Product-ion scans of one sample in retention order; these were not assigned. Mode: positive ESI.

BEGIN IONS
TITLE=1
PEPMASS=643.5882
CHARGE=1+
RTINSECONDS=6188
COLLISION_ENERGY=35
388.1258 15
401.4754 9
431.0550 47
443.1563 16
447.6681 11
475.3984 19
482.4478 19
489.9730 11
523.2026 65
555.7399 23
570.6378 34
595.2733 10
626.3680 46
627.2191 100
END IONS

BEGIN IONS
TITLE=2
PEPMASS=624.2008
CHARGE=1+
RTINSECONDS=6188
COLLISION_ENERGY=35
341.0182 20
342.7896 19
356.1959 29
372.7531 16
373.4612 25
390.9382 100
409.2996 13
413.3127 25
433.0650 15
481.6628 44
535.3464 43
538.4932 74
593.4274 34
608.8476 44
END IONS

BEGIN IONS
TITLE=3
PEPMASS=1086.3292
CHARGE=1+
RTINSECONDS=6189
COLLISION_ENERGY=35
317.8746 19
340.7259 29
355.2005 37
429.1337 19
502.9424 100
666.7177 13
673.6889 45
759.2987 17
845.7111 58
1068.2274 30
END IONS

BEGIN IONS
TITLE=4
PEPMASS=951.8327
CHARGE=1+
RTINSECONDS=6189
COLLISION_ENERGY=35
701.8222 8
740.6263 5
870.8701 10
884.5313 5
916.4468 6
933.5793 6
934.1966 5
935.9503 100
END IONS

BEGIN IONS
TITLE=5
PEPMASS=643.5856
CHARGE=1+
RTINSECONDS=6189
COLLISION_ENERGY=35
407.7565 54
430.7772 14
481.5868 35
523.0627 72
569.0889 85
577.2567 36
581.1852 91
613.4427 100
626.1871 51
END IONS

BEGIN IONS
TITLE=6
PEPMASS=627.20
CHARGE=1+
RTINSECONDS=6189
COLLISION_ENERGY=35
237.1758 39
264.0883 56
375.1671 55
392.0860 75
409.0862 100
576.6982 55
577.4314 44
578.3912 38
592.1043 14
608.5906 12
END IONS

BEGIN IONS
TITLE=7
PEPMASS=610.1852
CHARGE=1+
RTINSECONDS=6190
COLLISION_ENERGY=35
267.2027 16
268.1036 10
281.1631 16
355.0952 100
356.1341 53
592.8395 5
END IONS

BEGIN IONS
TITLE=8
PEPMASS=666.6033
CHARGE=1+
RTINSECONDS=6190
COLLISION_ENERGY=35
217.0848 33
372.7382 29
418.2370 38
476.5836 100
577.6091 48
585.2733 19
605.2411 48
607.3984 40
617.4455 21
618.1826 30
635.0690 45
649.1414 53
649.9571 25
END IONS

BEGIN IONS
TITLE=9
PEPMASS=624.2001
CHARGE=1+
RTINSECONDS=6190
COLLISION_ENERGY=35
295.2065 12
312.8488 29
324.3008 17
352.2726 15
354.8990 22
371.3831 27
373.3755 100
439.3313 23
493.5839 43
538.2593 21
559.2516 20
576.7233 43
595.2874 13
607.5568 31
END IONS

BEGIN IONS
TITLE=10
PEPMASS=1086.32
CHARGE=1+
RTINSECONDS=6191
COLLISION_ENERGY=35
320.1771 100
1026.2195 27
1042.0334 83
1067.9915 69
END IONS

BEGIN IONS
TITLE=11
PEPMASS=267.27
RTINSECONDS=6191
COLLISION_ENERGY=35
82.9018 35
95.1140 12
96.9600 5
125.0359 22
139.0840 17
153.0408 8
164.8362 59
166.9450 10
177.0824 18
189.0231 8
249.1300 100
END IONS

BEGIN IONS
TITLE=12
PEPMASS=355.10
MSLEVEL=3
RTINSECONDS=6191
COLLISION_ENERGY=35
267.1183 100
268.2500 5
285.0004 6
338.9455 10
END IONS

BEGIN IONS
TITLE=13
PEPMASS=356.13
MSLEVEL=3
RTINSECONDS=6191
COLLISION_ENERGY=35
267.1769 47
268.1281 100
285.1255 19
286.0895 15
340.2299 12
END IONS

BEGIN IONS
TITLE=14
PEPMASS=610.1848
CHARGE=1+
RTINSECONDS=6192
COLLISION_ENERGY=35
221.1169 6
267.1498 12
267.9411 7
281.0824 11
300.1366 4
355.0546 100
356.1828 85
370.9608 12
372.1986 8
411.3962 9
577.1425 12
593.8835 5
END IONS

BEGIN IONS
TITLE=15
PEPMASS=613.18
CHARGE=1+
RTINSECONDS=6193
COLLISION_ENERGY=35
267.1680 8
269.2867 13
281.1946 12
283.0405 8
354.8732 41
356.2809 100
357.1642 64
358.1917 43
389.9493 12
403.2308 9
544.9324 19
563.1520 11
566.4225 10
595.2955 62
END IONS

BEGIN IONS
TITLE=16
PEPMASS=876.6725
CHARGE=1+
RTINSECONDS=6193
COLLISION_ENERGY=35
570.9194 100
647.8550 52
798.3109 38
END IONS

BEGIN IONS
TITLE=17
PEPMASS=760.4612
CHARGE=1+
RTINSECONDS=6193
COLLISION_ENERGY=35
415.2559 10
417.0285 13
447.5167 8
492.5816 21
507.3309 7
509.4518 6
523.3163 32
593.2194 6
639.3379 15
649.2633 7
655.5378 8
669.7076 7
741.5522 9
743.2197 100
END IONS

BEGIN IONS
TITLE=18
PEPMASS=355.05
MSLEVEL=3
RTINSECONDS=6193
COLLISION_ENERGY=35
267.0957 100
285.0579 11
END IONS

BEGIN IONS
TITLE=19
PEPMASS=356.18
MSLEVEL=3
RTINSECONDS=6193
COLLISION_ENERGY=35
267.0598 43
267.9954 100
286.0472 6
308.8618 6
END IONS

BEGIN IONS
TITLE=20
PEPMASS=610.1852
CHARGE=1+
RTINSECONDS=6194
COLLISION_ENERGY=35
221.9630 4
267.0511 17
281.1670 12
282.2194 6
355.0629 100
356.1766 50
370.9758 8
488.9802 4
592.6533 6
END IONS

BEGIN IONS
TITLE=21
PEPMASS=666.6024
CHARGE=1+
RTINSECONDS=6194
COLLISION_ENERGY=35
352.9479 15
492.7946 26
511.4096 23
522.0646 23
543.5104 43
563.8472 18
599.2170 89
630.4791 33
648.7950 100
END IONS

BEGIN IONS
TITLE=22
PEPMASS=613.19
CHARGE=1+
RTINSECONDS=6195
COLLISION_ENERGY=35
267.7664 19
355.0581 60
356.2569 39
357.0027 100
358.2222 29
372.9663 41
460.7589 20
501.7760 9
519.9948 11
549.4807 9
567.2732 9
579.2552 9
595.1688 48
596.2650 14
END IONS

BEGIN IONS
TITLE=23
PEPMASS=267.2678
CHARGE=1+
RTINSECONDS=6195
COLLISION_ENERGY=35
80.9139 6
125.0790 12
135.9384 9
136.8288 34
141.0553 5
150.8870 13
153.0587 30
171.1024 53
193.2177 13
211.0030 5
221.1615 6
249.2972 100
251.0452 6
END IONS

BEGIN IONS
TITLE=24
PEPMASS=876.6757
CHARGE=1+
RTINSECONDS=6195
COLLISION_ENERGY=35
401.0934 52
519.0894 32
551.3184 44
583.3567 40
687.1503 56
757.6509 52
761.9052 80
826.6913 100
832.3867 22
END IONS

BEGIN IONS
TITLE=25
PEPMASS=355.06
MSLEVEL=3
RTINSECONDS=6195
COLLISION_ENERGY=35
267.0368 100
284.9360 23
307.9786 6
END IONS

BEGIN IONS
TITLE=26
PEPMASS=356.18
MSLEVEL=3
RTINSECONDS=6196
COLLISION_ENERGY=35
267.0939 5
268.0212 100
309.1745 10
340.1279 13
END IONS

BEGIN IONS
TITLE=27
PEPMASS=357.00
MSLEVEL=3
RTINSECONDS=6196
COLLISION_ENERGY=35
266.8073 59
268.9712 100
END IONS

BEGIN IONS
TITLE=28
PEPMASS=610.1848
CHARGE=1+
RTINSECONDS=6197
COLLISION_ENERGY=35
252.1870 17
266.9761 33
268.1580 29
268.9493 25
282.1224 10
313.1841 13
355.1547 68
356.0943 76
357.0829 100
373.0775 12
416.7029 6
499.1700 8
593.6031 6
595.2900 32
END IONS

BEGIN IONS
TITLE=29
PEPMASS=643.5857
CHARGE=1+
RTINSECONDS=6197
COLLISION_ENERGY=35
220.9578 42
487.6881 40
594.4294 90
612.4617 100
END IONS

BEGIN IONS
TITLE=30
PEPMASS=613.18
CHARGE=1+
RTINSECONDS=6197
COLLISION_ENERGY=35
221.2192 13
237.0066 9
242.9056 13
286.3221 18
355.2332 47
356.4047 11
357.1097 26
358.0659 32
447.2698 9
459.4323 9
491.1010 26
556.4862 14
594.9816 100
596.0242 26
END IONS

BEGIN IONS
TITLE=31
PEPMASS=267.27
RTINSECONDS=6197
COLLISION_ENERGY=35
80.9896 6
83.0798 7
96.9407 8
109.1393 14
110.9543 11
123.1303 11
141.0498 10
164.9263 24
171.1961 6
185.1429 11
193.0311 6
211.0777 6
225.1134 8
249.1987 100
END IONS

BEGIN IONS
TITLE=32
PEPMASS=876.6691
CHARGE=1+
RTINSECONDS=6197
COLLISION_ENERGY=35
480.4864 7
607.2678 21
827.7968 17
845.0888 100
857.8219 27
END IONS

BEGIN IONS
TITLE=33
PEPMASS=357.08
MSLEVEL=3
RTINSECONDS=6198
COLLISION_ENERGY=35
267.2105 20
268.2638 26
268.9916 100
END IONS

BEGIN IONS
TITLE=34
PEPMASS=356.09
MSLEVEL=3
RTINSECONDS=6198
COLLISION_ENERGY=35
267.1661 37
268.0766 100
269.1890 8
285.7914 4
308.9535 5
END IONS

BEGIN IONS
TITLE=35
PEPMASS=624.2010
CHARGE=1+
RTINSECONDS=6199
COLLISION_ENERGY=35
355.3450 39
366.3164 33
580.5269 100
587.0908 94
592.3738 32
END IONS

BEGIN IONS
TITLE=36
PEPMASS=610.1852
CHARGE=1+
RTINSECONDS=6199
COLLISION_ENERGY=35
267.2221 23
268.1731 22
268.9251 7
281.1929 11
283.2086 11
355.0969 94
356.0879 88
357.1469 100
372.0211 21
415.2957 7
491.1875 12
507.2929 6
593.6706 14
595.0975 50
END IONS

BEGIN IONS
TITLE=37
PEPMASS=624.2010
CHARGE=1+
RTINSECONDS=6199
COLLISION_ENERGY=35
327.1881 18
329.2914 36
354.9655 19
373.3238 26
414.6591 19
557.4263 53
569.7208 17
607.5337 100
END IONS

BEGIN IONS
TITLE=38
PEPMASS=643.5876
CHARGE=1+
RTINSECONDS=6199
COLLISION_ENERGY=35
342.2422 13
358.2896 5
362.2218 20
434.4391 13
508.2644 57
517.2625 15
598.7082 6
612.4746 100
625.6132 21
626.4124 38
END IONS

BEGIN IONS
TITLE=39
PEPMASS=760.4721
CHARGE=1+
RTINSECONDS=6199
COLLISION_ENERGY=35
265.1567 10
403.1680 6
417.1373 14
461.1575 9
507.6540 5
521.2892 8
531.4420 5
600.0746 8
635.1492 8
637.1374 5
639.3511 8
698.9782 6
729.6511 8
743.2225 100
END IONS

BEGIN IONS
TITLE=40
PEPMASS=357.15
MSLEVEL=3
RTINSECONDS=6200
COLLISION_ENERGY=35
267.0739 19
268.9380 100
285.9113 5
END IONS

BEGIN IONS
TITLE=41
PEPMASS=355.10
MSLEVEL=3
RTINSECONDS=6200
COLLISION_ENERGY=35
267.1364 100
267.9177 7
284.8398 15
308.1252 10
END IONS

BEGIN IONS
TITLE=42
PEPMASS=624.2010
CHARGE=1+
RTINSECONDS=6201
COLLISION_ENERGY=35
211.1389 24
337.3265 41
353.4153 9
355.3817 11
370.9789 36
432.2878 6
499.1177 17
566.4010 21
574.4982 11
575.6196 100
578.4461 24
606.6595 32
END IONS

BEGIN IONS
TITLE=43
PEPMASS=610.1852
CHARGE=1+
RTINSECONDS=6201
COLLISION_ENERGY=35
221.1524 7
283.2753 13
355.1368 67
356.2095 47
357.1702 100
490.3046 7
567.2216 5
578.5076 10
580.3353 4
581.6929 6
594.0682 13
595.2433 31
END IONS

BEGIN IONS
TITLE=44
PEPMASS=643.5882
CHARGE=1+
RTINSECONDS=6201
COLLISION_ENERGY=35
312.0909 18
314.3090 27
355.3538 26
361.4109 14
406.3836 27
434.1088 16
450.4921 15
477.1725 13
480.4112 13
481.3096 20
549.2169 15
612.2727 20
625.4818 100
626.3464 30
END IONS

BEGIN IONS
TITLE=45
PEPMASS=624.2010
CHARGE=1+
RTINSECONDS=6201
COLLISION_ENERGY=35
372.9263 100
390.9741 36
391.5757 41
548.8005 55
END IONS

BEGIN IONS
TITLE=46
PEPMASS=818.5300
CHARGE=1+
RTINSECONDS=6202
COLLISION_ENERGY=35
321.1913 8
353.3233 13
411.1171 14
461.1122 14
595.2663 5
611.5059 14
652.8090 7
699.2661 50
771.6849 12
789.8987 20
801.8434 20
803.0829 100
803.8871 15
END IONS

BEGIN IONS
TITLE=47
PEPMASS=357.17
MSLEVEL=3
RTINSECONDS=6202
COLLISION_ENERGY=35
267.1461 5
268.1911 5
269.0898 100
285.1454 8
287.0538 27
END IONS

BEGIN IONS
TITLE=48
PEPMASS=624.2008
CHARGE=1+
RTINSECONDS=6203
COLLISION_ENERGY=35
326.3613 24
347.9827 66
377.6644 13
413.3333 19
418.4163 59
425.6631 24
429.2903 23
521.4058 21
551.9625 25
564.5574 32
568.2102 51
579.4986 56
606.0192 100
606.6690 96
END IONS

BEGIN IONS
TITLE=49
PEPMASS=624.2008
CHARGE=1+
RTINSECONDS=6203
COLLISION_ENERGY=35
303.3510 24
356.1299 25
357.4366 28
373.2282 100
429.3561 16
463.2813 27
532.4331 37
534.9431 52
539.9384 30
575.3022 86
576.3796 19
589.5385 23
593.0834 21
597.4120 67
END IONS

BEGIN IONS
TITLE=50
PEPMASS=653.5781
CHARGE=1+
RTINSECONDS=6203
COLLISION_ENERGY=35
283.3409 22
340.9367 81
383.4300 27
604.8489 29
621.9905 20
635.5302 100
637.4689 41
END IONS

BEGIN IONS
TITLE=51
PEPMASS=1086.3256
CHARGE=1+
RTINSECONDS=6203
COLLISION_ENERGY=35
324.7272 33
355.1107 23
371.1165 7
484.7515 15
561.4304 34
758.8138 16
915.9988 38
940.7502 13
944.8815 38
983.8271 29
1055.8423 29
1059.5642 23
1069.8816 100
END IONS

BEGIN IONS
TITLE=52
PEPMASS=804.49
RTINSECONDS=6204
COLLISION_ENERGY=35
326.8645 36
373.2622 7
417.1474 17
419.1410 24
478.5750 8
483.3040 7
507.2940 12
526.5552 27
595.3879 15
655.2420 24
681.5085 12
683.0087 8
768.2849 8
787.3268 100
END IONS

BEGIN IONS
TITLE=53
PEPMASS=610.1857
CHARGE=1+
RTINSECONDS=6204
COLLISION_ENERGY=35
267.0769 29
281.1285 9
355.0829 100
370.8728 7
415.2997 5
592.5364 8
END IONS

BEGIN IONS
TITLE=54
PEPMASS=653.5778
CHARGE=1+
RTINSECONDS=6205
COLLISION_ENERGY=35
221.1622 31
225.1537 15
233.1778 36
370.9631 35
383.2079 93
389.1805 29
429.1241 20
525.4849 29
555.5574 18
598.8466 16
607.4782 13
623.2128 100
635.4084 80
636.1113 15
END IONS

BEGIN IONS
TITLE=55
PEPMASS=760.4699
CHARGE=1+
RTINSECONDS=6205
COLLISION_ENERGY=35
315.0164 18
375.6662 5
439.8668 7
491.1698 7
535.0911 37
609.2221 7
611.3878 26
629.1581 11
639.2988 21
640.1443 19
715.1578 5
723.8859 8
730.1255 7
743.3126 100
END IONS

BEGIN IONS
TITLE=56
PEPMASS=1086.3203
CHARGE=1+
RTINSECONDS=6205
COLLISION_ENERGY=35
355.1368 50
371.2576 12
548.8136 27
925.9176 100
1010.8430 16
1024.1124 28
1067.7522 29
1072.3600 58
END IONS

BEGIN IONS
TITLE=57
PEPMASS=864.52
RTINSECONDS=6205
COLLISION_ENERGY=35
281.2780 17
309.2324 10
355.2131 21
370.9792 19
507.0333 13
570.5297 13
646.7058 11
743.3138 67
760.3959 18
789.7272 17
796.4566 13
814.7759 11
846.7213 12
847.4433 100
END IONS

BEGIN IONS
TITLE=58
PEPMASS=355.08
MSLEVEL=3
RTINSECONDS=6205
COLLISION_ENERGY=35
250.9866 8
267.0663 100
269.0363 5
285.0255 15
308.0980 13
339.1926 5
END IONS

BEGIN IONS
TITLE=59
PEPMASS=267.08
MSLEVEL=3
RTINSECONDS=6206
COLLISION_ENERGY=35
251.0304 100
END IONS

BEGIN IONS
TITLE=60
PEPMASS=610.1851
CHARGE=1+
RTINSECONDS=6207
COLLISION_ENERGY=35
251.0522 11
267.0103 16
281.2755 8
355.0966 100
371.0200 7
488.9485 4
591.6721 7
END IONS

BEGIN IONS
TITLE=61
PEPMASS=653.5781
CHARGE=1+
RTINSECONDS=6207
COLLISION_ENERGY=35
345.0209 17
348.7885 14
383.3444 21
401.2354 100
407.0378 13
414.7012 7
420.9318 26
442.4327 8
443.7108 14
457.3651 15
622.7701 8
635.6758 31
END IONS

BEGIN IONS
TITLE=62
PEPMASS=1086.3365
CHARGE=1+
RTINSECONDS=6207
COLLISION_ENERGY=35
430.0575 35
587.1023 26
809.2305 69
877.3180 100
987.5830 50
1070.9703 35
END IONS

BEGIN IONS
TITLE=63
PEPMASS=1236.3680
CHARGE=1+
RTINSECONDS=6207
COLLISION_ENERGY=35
1218.2688 100
END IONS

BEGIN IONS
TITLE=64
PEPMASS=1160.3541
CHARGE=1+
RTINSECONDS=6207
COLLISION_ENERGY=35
352.5953 86
503.2429 100
1125.1803 49
END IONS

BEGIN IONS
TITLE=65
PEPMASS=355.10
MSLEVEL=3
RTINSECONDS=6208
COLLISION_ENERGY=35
267.0927 100
339.1437 4
END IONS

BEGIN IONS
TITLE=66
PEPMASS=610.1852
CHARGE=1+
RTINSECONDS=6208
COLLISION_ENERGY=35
267.0586 14
281.1769 20
355.1406 100
549.0643 4
END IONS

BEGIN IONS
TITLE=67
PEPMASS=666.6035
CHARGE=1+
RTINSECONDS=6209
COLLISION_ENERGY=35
403.3246 19
507.8104 20
522.7983 10
533.5030 22
607.6024 11
613.3568 28
618.4187 17
648.5145 60
650.0349 100
END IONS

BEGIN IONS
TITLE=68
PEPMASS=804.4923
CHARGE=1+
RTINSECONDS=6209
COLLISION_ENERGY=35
254.8801 9
611.3147 10
683.4300 5
743.8492 16
747.6445 14
787.2400 100
END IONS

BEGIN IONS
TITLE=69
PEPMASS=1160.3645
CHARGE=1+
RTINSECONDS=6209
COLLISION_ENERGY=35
867.5728 100
872.5557 45
892.8258 37
906.7760 73
933.8346 15
END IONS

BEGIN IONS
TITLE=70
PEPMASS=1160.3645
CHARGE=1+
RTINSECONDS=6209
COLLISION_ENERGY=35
485.9026 73
741.0756 100
750.9174 66
920.9541 35
1057.7739 47
1122.1265 39
END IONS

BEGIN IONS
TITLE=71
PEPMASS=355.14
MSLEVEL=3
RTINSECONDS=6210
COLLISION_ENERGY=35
267.0744 100
285.0023 16
339.0255 9
END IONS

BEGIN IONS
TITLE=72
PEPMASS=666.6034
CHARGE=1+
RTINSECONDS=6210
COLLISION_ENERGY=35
246.2870 52
279.1084 19
311.3045 97
317.3124 49
384.8144 28
421.0399 42
449.5280 39
481.5869 40
561.6316 45
590.3906 42
596.8354 100
607.5479 28
639.6929 74
650.4926 51
END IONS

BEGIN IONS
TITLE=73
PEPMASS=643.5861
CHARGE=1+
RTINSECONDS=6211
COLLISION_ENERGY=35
397.3920 11
435.2372 43
457.1276 21
474.4071 9
482.2473 10
497.4741 26
576.9035 17
579.6135 14
598.6808 58
609.5838 24
613.1890 27
616.3423 30
626.5055 81
627.1960 100
END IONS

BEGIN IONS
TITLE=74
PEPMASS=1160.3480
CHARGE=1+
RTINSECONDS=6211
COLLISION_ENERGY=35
324.9734 90
598.3921 19
641.5005 90
814.8682 52
848.3921 19
885.0067 25
940.8762 62
990.5016 27
1014.0338 100
END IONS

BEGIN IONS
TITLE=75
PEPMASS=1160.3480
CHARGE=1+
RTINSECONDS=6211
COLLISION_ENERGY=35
662.7342 45
729.4578 28
763.9490 100
985.6345 86
END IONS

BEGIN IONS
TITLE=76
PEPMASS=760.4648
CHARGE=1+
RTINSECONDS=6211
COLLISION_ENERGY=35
317.3536 14
373.4283 8
397.3095 8
401.1451 12
497.5248 13
611.4218 9
621.3749 8
638.6873 8
681.5076 11
693.3807 6
699.2850 12
710.6196 17
725.1290 6
743.1827 100
END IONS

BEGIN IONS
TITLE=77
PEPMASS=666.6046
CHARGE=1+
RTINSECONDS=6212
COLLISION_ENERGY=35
311.7405 95
345.2280 74
379.2027 45
398.2580 27
401.1111 64
402.9693 34
487.9646 92
593.4134 71
604.1133 43
635.8862 45
649.3018 100
END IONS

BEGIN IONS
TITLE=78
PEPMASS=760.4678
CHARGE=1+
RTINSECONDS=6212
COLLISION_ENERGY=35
225.0158 18
311.3179 41
353.1884 9
391.1794 19
396.3501 42
417.2057 14
419.2570 16
531.0950 6
595.1277 22
639.4378 11
710.5867 8
723.9352 16
726.6353 17
743.1575 100
END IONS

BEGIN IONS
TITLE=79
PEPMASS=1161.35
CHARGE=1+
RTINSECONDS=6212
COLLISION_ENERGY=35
429.1006 100
END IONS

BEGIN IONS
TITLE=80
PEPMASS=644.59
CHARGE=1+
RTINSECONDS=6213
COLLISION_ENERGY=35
252.9172 25
348.3501 18
357.3066 55
473.1441 30
508.1070 52
523.1864 46
574.4283 8
577.1352 35
582.0750 26
584.6011 100
595.4203 15
596.3821 15
612.2568 12
626.7250 60
END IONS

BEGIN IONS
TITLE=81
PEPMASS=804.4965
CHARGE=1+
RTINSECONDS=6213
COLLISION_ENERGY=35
266.9401 21
309.0605 14
332.0119 13
353.1803 20
364.8265 15
373.2703 36
472.7403 4
727.8558 25
755.3885 11
769.1257 15
770.6216 5
787.3143 100
END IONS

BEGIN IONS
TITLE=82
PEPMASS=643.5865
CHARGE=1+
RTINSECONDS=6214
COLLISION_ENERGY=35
339.2345 24
353.2532 50
433.1733 20
491.6617 19
523.3022 95
535.1219 80
541.4600 21
595.7245 39
607.9776 70
608.6655 57
609.3995 21
613.2050 21
627.1862 100
627.8696 56
END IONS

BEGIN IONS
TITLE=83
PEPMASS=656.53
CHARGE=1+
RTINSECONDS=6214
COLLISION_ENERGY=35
198.8602 8
233.0274 8
273.0394 12
335.2589 14
383.1700 20
385.1025 10
481.5840 12
499.0748 9
531.8184 11
555.4171 35
580.5621 19
581.2734 7
607.5121 30
639.1853 100
END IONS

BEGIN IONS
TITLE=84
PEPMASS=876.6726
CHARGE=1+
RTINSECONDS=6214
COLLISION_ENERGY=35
316.3101 16
374.1240 40
403.7167 63
504.3377 20
567.2458 39
612.0056 30
753.7485 44
754.6227 100
759.2122 60
803.4036 54
827.6616 98
828.8644 87
END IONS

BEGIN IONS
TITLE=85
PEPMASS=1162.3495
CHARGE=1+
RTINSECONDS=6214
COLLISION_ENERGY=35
341.0009 65
831.4425 100
839.8684 55
1012.1843 37
END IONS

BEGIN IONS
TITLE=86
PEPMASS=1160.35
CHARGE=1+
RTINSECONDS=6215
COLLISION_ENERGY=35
330.8646 78
429.3038 22
505.0880 100
753.7952 16
965.7308 22
END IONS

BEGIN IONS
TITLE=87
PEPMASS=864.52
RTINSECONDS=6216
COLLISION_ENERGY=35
371.0859 74
552.5729 19
743.2263 100
820.0627 46
846.3038 26
847.0739 45
END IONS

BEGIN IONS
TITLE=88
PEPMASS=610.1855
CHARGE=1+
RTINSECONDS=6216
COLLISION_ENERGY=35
221.0417 9
267.1353 14
268.0864 5
281.0773 12
355.0777 100
356.1578 40
371.0269 9
511.3067 7
592.9354 13
END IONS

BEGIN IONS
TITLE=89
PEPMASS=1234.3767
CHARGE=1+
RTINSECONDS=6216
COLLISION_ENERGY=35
335.9471 25
613.8902 21
668.8053 27
869.4601 100
1185.9865 75
END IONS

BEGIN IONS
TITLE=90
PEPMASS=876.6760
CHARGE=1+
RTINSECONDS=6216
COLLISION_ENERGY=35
384.3849 13
675.5440 13
792.6743 37
845.9920 100
860.0660 24
END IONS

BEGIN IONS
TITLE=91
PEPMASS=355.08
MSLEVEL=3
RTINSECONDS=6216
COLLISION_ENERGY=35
267.0446 100
268.2326 9
284.9873 17
END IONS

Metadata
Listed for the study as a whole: food metagenome, blank sample
Instrument: LTQ-FT (Thermo Fisher Scientific)
Run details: food: Honey; organism: food metagenome
Title: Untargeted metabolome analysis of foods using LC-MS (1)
